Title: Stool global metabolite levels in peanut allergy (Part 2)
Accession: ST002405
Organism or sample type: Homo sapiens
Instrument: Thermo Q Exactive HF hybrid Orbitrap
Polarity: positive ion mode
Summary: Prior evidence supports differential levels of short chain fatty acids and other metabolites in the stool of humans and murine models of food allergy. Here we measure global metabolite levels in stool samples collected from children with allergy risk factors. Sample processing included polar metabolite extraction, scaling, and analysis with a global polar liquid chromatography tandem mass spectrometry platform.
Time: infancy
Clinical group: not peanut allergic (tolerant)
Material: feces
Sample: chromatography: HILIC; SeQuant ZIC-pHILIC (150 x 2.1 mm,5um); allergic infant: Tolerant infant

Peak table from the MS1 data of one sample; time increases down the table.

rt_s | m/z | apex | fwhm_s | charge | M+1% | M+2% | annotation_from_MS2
251 | 99.8385 | 7.0e5 | 16 | - | - | - |
251 | 100.3146 | 6.3e5 | 16 | - | - | - |
252 | 100.0580 | 4.2e6 | 15 | - | - | - |
252 | 168.1134 | 1.3e6 | 24 | 1 | 7 | - |
252 | 217.1543 | 8.6e5 | 16 | - | - | - |
253 | 376.2621 | 9.6e5 | 14 | 2 | 23 | - |
253 | 212.0951 | 8.1e5 | 15 | - | - | - |
255 | 425.1930 | 8.7e5 | 55 | - | - | - |
255 | 100.0658 | 6.8e5 | 6 | - | - | - |
256 | 100.0943 | 3.6e6 | 9 | 1 | 7 | - |
256 | 100.0582 | 3.1e6 | 7 | - | - | - |
258 | 100.0591 | 1.1e6 | 11 | - | - | - |
258 | 217.1550 | 8.8e5 | 28 | - | - | - |
259 | 101.0733 | 8.4e5 | 7 | - | - | - |
262 | 375.2614 | 2.2e7 | 53 | 1 | 5 | - |
265 | 118.0866 | 3.9e6 | 18 | 1 | 3 | - |
270 | 375.7630 | 8.0e6 | 39 | - | - | - |
270 | 140.0345 | 1.5e6 | 22 | 1 | 4 | - |
270 | 255.0656 | 6.9e5 | 9 | - | - | - |
271 | 131.0817 | 7.1e6 | 17 | 1 | 2 | - |
273 | 265.1184 | 8.7e6 | 31 | 1 | 6 | 1 | Phenylacetylglutamine, C13H16N2O4 [M+H]+
273 | 271.0601 | 4.9e6 | 22 | 1 | 6 | - | C15H11O5+
273 | 89.0716 | 3.2e6 | 17 | 1 | 2 | - |
273 | 192.0692 | 8.6e5 | 26 | 1 | 7 | - |
273 | 376.2655 | 7.9e5 | 15 | - | - | - |
273 | 204.0693 | 6.5e5 | 24 | - | - | - |
278 | 144.9824 | 3.2e6 | 16 | 1 | 2 | 30 |
278 | 174.1128 | 9.7e5 | 44 | 1 | 7 | - |
284 | 170.0814 | 4.5e6 | 21 | - | - | - | C8H12NO3+
284 | 190.0865 | 1.6e6 | 22 | 1 | 5 | - |
284 | 127.0506 | 1.1e6 | 32 | - | - | - |
284 | 90.0556 | 6.8e5 | 17 | - | - | - |
290 | 160.0970 | 1.4e7 | 28 | 1 | 4 | - |
290 | 235.1192 | 2.2e6 | 22 | 1 | 5 | 8 |
290 | 114.0918 | 1.3e6 | 40 | - | - | - |
294 | 154.0976 | 2.7e7 | 24 | 1 | 6 | - |
299 | 69.0455 | 2.4e6 | 15 | - | - | - |
299 | 232.1546 | 1.8e6 | 47 | 1 | 6 | - |
299 | 161.0924 | 1.6e6 | 23 | 1 | 5 | - |
300 | 153.0660 | 1.5e7 | 22 | 1 | 4 | 1 |
